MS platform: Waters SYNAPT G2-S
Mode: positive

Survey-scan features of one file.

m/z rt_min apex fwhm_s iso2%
502.387 4.75 2.1e2 13 -
332.984 4.75 1.8e2 19 -
542.580 4.79 5.2e2 46 -
711.236 4.79 4.5e2 29 -
332.918 4.79 2.6e2 39 -
305.157 4.79 2.5e2 26 -
223.058 4.79 2.2e2 13 -
472.462 4.79 1.4e2 28 -
738.262 4.82 2.4e2 32 -
330.317 4.82 2.0e2 46 -
332.470 4.82 1.7e2 17 -
1132.382 4.87 4.9e2 15 -
102.084 4.87 3.0e2 43 -
690.223 4.87 2.4e2 24 -
256.261 4.87 2.4e2 30 -
415.258 4.87 2.3e2 31 -
763.259 4.87 2.3e2 24 -
89.100 4.87 1.9e2 34 -
367.413 4.87 1.6e2 24 -
376.361 4.91 4.0e2 48 -
543.584 4.91 2.9e2 22 -
440.213 4.91 2.3e2 37 -
259.283 4.91 2.3e2 37 -
445.128 4.91 2.3e2 21 -
186.054 4.91 2.2e2 22 -
698.246 4.91 2.0e2 17 -
218.151 4.91 2.0e2 37 -
163.092 4.91 1.3e2 24 -
181.103 4.94 3.2e2 33 -
539.176 4.94 3.0e2 56 -
333.045 4.94 2.6e2 26 -
210.180 4.94 2.4e2 58 -
288.252 4.94 1.9e2 17 -
439.212 4.94 1.8e2 36 -
100.105 4.97 3.5e2 43 -
149.019 4.97 3.2e2 52 -
596.212 4.97 2.8e2 26 -
222.082 4.97 2.7e2 26 -
358.371 4.97 2.7e2 35 -
371.230 5.00 3.4e2 35 -
268.261 5.00 3.3e2 22 -
948.320 5.00 2.9e2 26 -
1059.362 5.00 2.9e2 18 -
430.447 5.00 2.3e2 37 -
517.263 5.00 2.3e2 29 -
282.993 5.00 1.3e2 18 -
270.314 5.04 3.3e2 17 -
266.996 5.04 2.8e2 28 -
364.327 5.04 2.4e2 24 -
300.288 5.04 2.2e2 13 -
227.197 5.04 2.0e2 34 -
950.331 5.04 1.7e2 17 -
332.980 5.09 3.1e2 15 -
297.043 5.09 3.1e2 15 -
766.294 5.09 3.0e2 22 -
910.279 5.12 5.6e2 13 -
710.222 5.12 4.6e2 23 -
346.316 5.12 3.7e2 30 -
333.095 5.12 3.7e2 17 -
947.332 5.12 2.9e2 9 -
520.148 5.12 2.5e2 22 -
332.881 5.12 2.4e2 17 -
1059.337 5.16 3.5e2 101 -
213.235 5.16 3.4e2 18 -
333.359 5.16 2.9e2 22 -
1131.348 5.16 2.6e2 13 -
764.247 5.16 2.6e2 93 -
403.418 5.16 2.1e2 37 -
312.364 5.16 2.0e2 22 -
838.277 5.16 1.9e2 30 -
178.118 5.16 1.3e2 15 -
422.479 5.19 4.3e2 29 -
204.463 5.19 3.0e2 11 -
286.307 5.19 2.8e2 15 -
204.579 5.19 2.0e2 13 -
846.280 5.19 1.7e2 13 -
371.234 5.22 3.8e2 32 -
204.501 5.22 3.2e2 17 -
204.523 5.22 2.7e2 13 -
162.107 5.22 2.5e2 22 -
237.078 5.22 2.2e2 13 -
332.381 5.22 2.1e2 17 -
204.516 5.22 2.1e2 26 -
332.890 5.22 1.8e2 9 -
288.251 5.22 1.8e2 13 -
349.336 5.22 1.8e2 33 -
332.861 5.22 1.7e2 20 -
509.810 5.22 1.6e2 17 -
366.413 5.25 4.8e2 42 -
430.097 5.25 3.5e2 37 -
528.527 5.25 3.5e2 22 -
204.347 5.25 1.9e2 15 -
147.048 5.31 4.4e2 15 -
1132.381 5.31 3.5e2 15 -
204.509 5.31 3.0e2 15 -
181.104 5.31 2.2e2 27 -
417.040 5.31 2.1e2 48 -
663.473 5.31 2.1e2 18 -
231.247 5.31 1.9e2 9 -
204.432 5.31 1.8e2 15 -
199.186 5.31 1.7e2 19 -
177.123 5.31 1.6e2 22 -
542.575 5.34 4.1e2 20 -
221.082 5.34 4.0e2 24 -
204.545 5.34 3.0e2 24 -
204.327 5.34 2.5e2 18 -
297.047 5.37 2.7e2 17 -
225.157 5.37 2.6e2 28 -
204.157 5.37 2.6e2 19 -
61.077 5.37 2.2e2 15 -
681.515 5.37 2.1e2 39 -
223.060 5.37 2.0e2 63 -
663.479 5.37 1.5e2 16 -
837.274 5.41 4.4e2 16 -
204.099 5.41 3.2e2 20 -
460.480 5.41 3.0e2 14 -
332.944 5.41 2.5e2 15 -
590.440 5.41 2.5e2 22 -
519.151 5.41 2.4e2 28 -
237.075 5.41 2.0e2 22 -
333.089 5.44 3.4e2 24 -
332.930 5.44 3.1e2 26 -
204.570 5.44 2.9e2 20 -
268.263 5.44 2.4e2 20 -
505.116 5.44 2.2e2 13 -
204.452 5.44 2.1e2 24 -
1058.357 5.49 5.4e2 16 -
429.092 5.49 5.3e2 13 -
488.519 5.49 4.3e2 41 -
564.372 5.49 3.3e2 30 -
228.228 5.49 2.6e2 28 -
985.300 5.49 2.3e2 41 -
233.070 5.49 1.8e2 24 -
211.140 5.49 1.8e2 18 -
711.232 5.53 5.6e2 16 -
837.265 5.53 4.0e2 17 -
332.306 5.53 3.3e2 31 -
389.402 5.53 3.0e2 22 -
502.385 5.53 2.4e2 33 -
227.196 5.53 2.0e2 15 -
558.437 5.53 1.5e2 29 -
818.389 5.56 4.7e2 31 -
520.345 5.56 3.5e2 116 -
949.321 5.56 2.4e2 20 -
721.532 5.56 1.8e2 9 -
354.289 5.56 1.4e2 23 -
268.262 5.59 4.2e2 28 -
522.608 5.59 3.3e2 15 -
614.198 5.59 3.3e2 28 -
617.070 5.59 3.1e2 20 -
326.966 5.59 3.0e2 18 -
270.101 5.59 2.7e2 32 -
1130.344 5.59 2.7e2 22 -
343.296 5.59 2.4e2 43 -
219.182 5.59 1.9e2 11 -
546.420 5.59 1.8e2 21 -
458.357 5.59 1.4e2 19 -
283.048 5.62 3.3e2 22 -
608.405 5.62 2.4e2 10 -
794.294 5.62 2.2e2 28 -
388.258 5.62 2.0e2 28 -
530.543 5.66 3.1e2 92 -
596.218 5.66 2.7e2 29 -
502.508 5.66 2.6e2 31 -
333.057 5.66 2.5e2 29 -
439.213 5.66 2.2e2 43 -
358.374 5.66 2.1e2 19 -
364.181 5.66 1.9e2 26 -
529.534 5.66 1.4e2 24 -
269.301 5.71 4.9e2 63 -
186.054 5.71 2.7e2 20 -
767.301 5.71 2.2e2 11 -
332.627 5.71 1.8e2 30 -
261.128 5.74 4.4e2 37 -
332.968 5.74 3.5e2 19 -
364.327 5.74 3.4e2 19 -
346.350 5.74 3.1e2 93 -
440.219 5.74 2.9e2 26 -
546.413 5.74 2.8e2 43 -
333.036 5.74 2.4e2 22 -
675.223 5.74 2.2e2 24 -
1021.348 5.74 1.9e2 15 -
349.330 5.74 1.8e2 11 -
193.128 5.74 1.6e2 19 -
147.163 5.74 1.3e2 19 -
688.236 5.78 4.9e2 24 -
371.066 5.78 3.8e2 35 -
985.326 5.78 3.8e2 10 -
368.427 5.78 3.0e2 24 -
875.307 5.78 2.8e2 50 -
259.281 5.81 4.1e2 84 -
239.146 5.81 4.1e2 37 -
332.947 5.81 2.7e2 8 -
300.289 5.81 2.0e2 31 -
911.311 5.81 1.6e2 19 -
422.480 5.84 4.8e2 18 -
324.254 5.84 2.5e2 24 -
571.613 5.84 2.2e2 22 -
949.334 5.84 1.8e2 22 -
328.211 5.84 1.7e2 19 -
693.208 5.87 5.5e2 40 -
501.290 5.87 3.6e2 39 -
207.029 5.87 3.2e2 18 -
221.080 5.87 2.9e2 63 -
342.023 5.87 2.2e2 28 -
500.493 5.87 2.0e2 19 -
553.843 5.87 1.7e2 15 -
261.132 5.93 2.9e2 17 -
362.309 5.93 2.9e2 37 -
309.042 5.93 2.8e2 41 -
947.320 5.93 2.3e2 57 -
133.058 5.93 1.9e2 15 -
333.166 5.93 1.6e2 44 -
763.254 5.96 3.5e2 13 -
837.276 5.96 2.6e2 10 -
181.104 5.96 2.3e2 52 -
472.460 5.96 2.0e2 28 -
268.260 5.96 1.4e2 19 -
1130.372 5.99 5.2e2 28 -
130.153 5.99 4.1e2 63 -
332.995 5.99 3.8e2 9 -
364.322 5.99 3.1e2 82 -
516.561 5.99 3.0e2 13 -
89.100 5.99 2.5e2 32 -
344.232 5.99 2.3e2 19 -
282.052 5.99 2.2e2 37 -
231.248 5.99 1.9e2 33 -
408.367 5.99 1.6e2 55 -
515.247 6.03 3.6e2 93 -
318.279 6.03 3.4e2 29 -
394.447 6.03 2.9e2 50 -
502.383 6.03 2.3e2 21 -
332.886 6.03 1.5e2 13 -
721.532 6.06 4.5e2 9 -
270.103 6.06 3.3e2 17 -
320.295 6.06 2.8e2 110 -
192.133 6.06 2.6e2 31 -
212.114 6.06 2.3e2 48 -
530.542 6.06 2.1e2 63 -
365.165 6.06 1.6e2 13 -
332.383 6.06 1.2e2 13 -
150.107 6.09 3.9e2 39 -
219.183 6.09 3.0e2 22 -
243.286 6.09 2.8e2 50 -
333.062 6.09 2.2e2 18 -
237.076 6.09 1.8e2 35 -
458.357 6.09 9.5e1 13 -
215.252 6.15 4.8e2 46 -
460.485 6.15 4.6e2 41 -
429.098 6.15 4.1e2 24 -
158.159 6.15 3.9e2 11 -
332.903 6.15 2.8e2 22 -
218.135 6.15 2.2e2 37 -
368.432 6.15 1.9e2 21 -
874.295 6.15 1.6e2 13 -
423.481 6.15 1.5e2 17 -
504.116 6.15 1.5e2 19 -
121.034 6.18 4.2e2 13 -
139.117 6.18 3.5e2 37 -
332.310 6.18 3.5e2 13 -
388.257 6.18 2.4e2 28 -
228.265 6.18 2.2e2 24 -
333.313 6.18 2.1e2 21 -
519.151 6.18 1.9e2 28 -
365.111 6.18 1.8e2 34 -
332.978 6.18 1.7e2 24 -
344.225 6.18 1.4e2 15 -
305.158 6.21 4.8e2 32 -
217.101 6.21 3.5e2 98 -
358.372 6.24 4.0e2 20 -
520.344 6.24 3.7e2 50 -
1131.383 6.24 2.7e2 24 -
911.283 6.24 2.1e2 21 -
571.621 6.24 2.0e2 63 -
517.259 6.24 2.0e2 31 -
431.097 6.24 1.7e2 22 -
330.315 6.24 1.5e2 24 -
675.223 6.28 3.0e2 15 -
333.017 6.28 2.6e2 26 -
1021.354 6.28 2.5e2 9 -
663.477 6.28 2.2e2 13 -
177.122 6.28 2.1e2 21 -
283.174 6.33 4.8e2 48 -
753.265 6.33 3.4e2 32 -
432.289 6.33 3.4e2 48 -
343.298 6.33 2.7e2 22 -
873.308 6.33 2.4e2 41 -
228.222 6.33 2.3e2 11 -
331.213 6.33 2.3e2 15 -
349.330 6.33 2.2e2 26 -
376.363 6.36 3.3e2 33 -
402.359 6.36 1.7e2 15 -
1059.351 6.36 1.4e2 17 -
875.300 6.40 3.4e2 26 -
178.118 6.40 3.3e2 63 -
257.230 6.40 2.5e2 32 -
596.220 6.40 2.4e2 13 -
125.101 6.40 2.4e2 26 -
198.155 6.40 2.4e2 19 -
502.512 6.40 2.3e2 17 -
272.257 6.43 4.2e2 80 -
460.491 6.43 3.5e2 44 -
332.938 6.43 2.9e2 15 -
309.043 6.43 2.8e2 61 -
157.128 6.43 2.7e2 41 -
722.533 6.43 2.7e2 35 -
215.256 6.43 2.5e2 41 -
58.057 6.43 2.2e2 18 -
270.099 6.43 1.7e2 13 -
261.131 6.46 2.4e2 20 -
202.173 6.46 2.2e2 18 -
130.136 6.49 3.9e2 37 -
327.202 6.55 5.6e2 30 -
551.645 6.55 5.2e2 48 -
332.306 6.58 4.2e2 48 -
388.260 6.58 2.7e2 15 -
688.212 6.58 2.2e2 65 -
357.074 6.58 2.1e2 17 -
349.186 6.58 2.1e2 33 -
181.100 6.58 2.1e2 17 -
652.429 6.58 2.0e2 22 -
333.363 6.58 1.8e2 13 -
692.428 6.58 1.6e2 15 -
103.948 6.58 1.2e2 9 -
430.099 6.61 3.1e2 21 -
213.202 6.61 3.0e2 17 -
721.539 6.61 2.9e2 20 -
179.113 6.61 2.5e2 22 -
309.040 6.61 2.1e2 21 -
943.353 6.61 1.7e2 26 -
91.047 6.61 1.4e2 30 -
617.069 6.65 3.7e2 48 -
1128.381 6.65 3.4e2 37 -
950.332 6.65 2.1e2 33 -
875.312 6.65 2.0e2 16 -
474.474 6.65 1.9e2 11 -
374.348 6.65 1.5e2 19 -
332.730 6.65 1.4e2 19 -
261.129 6.68 4.3e2 39 -
211.141 6.68 4.3e2 74 -
415.045 6.68 3.8e2 37 -
371.229 6.68 3.2e2 20 -
320.294 6.68 3.1e2 30 -
415.257 6.68 2.8e2 24 -
321.132 6.68 2.7e2 22 -
564.372 6.68 2.2e2 61 -
324.253 6.68 1.1e2 13 -
982.305 6.71 4.0e2 11 -
305.154 6.71 3.9e2 13 -
177.107 6.71 3.1e2 17 -
70.058 6.71 2.2e2 13 -
268.261 6.71 1.6e2 22 -
89.100 6.77 3.6e2 18 -
766.291 6.77 3.6e2 26 -
225.157 6.77 3.5e2 104 -
1057.356 6.77 3.4e2 13 -
608.405 6.77 3.2e2 31 -
138.049 6.77 2.0e2 26 -
983.307 6.80 4.3e2 24 -
763.250 6.80 3.8e2 24 -
125.101 6.80 3.0e2 26 -
376.363 6.80 3.0e2 17 -
330.317 6.80 2.0e2 16 -
911.289 6.80 1.6e2 26 -
476.318 6.83 4.4e2 13 -
142.127 6.83 2.6e2 26 -
231.250 6.83 2.4e2 17 -
332.937 6.83 2.0e2 13 -
333.041 6.83 1.9e2 26 -
272.255 6.86 4.0e2 61 -
149.018 6.86 2.7e2 26 -
150.106 6.86 2.6e2 31 -
112.889 6.86 1.4e2 18 -
98.089 6.86 1.2e2 15 -
983.331 6.89 5.1e2 37 -
608.400 6.89 2.8e2 13 -
327.383 6.89 2.5e2 22 -
516.255 6.95 4.9e2 52 -
537.181 6.95 3.6e2 16 -
333.059 6.95 3.2e2 15 -
432.284 6.95 2.9e2 48 -
239.145 6.95 2.9e2 39 -
59.053 6.95 2.7e2 45 -
143.112 6.95 2.6e2 24 -
300.290 6.95 2.2e2 67 -
766.306 6.98 3.2e2 15 -
332.887 6.98 1.9e2 20 -
178.138 7.01 3.7e2 10 -
536.184 7.01 3.5e2 17 -
784.520 7.01 1.8e2 20 -
144.096 7.05 5.2e2 15 -
611.194 7.05 4.8e2 19 -
362.308 7.08 3.0e2 48 -
696.461 7.08 2.5e2 17 -
985.317 7.08 2.2e2 28 -
423.482 7.08 2.0e2 17 -
472.464 7.08 1.1e2 22 -
70.058 7.11 1.2e2 22 -
133.057 7.17 1.1e2 20 -
292.248 7.20 1.4e2 11 -
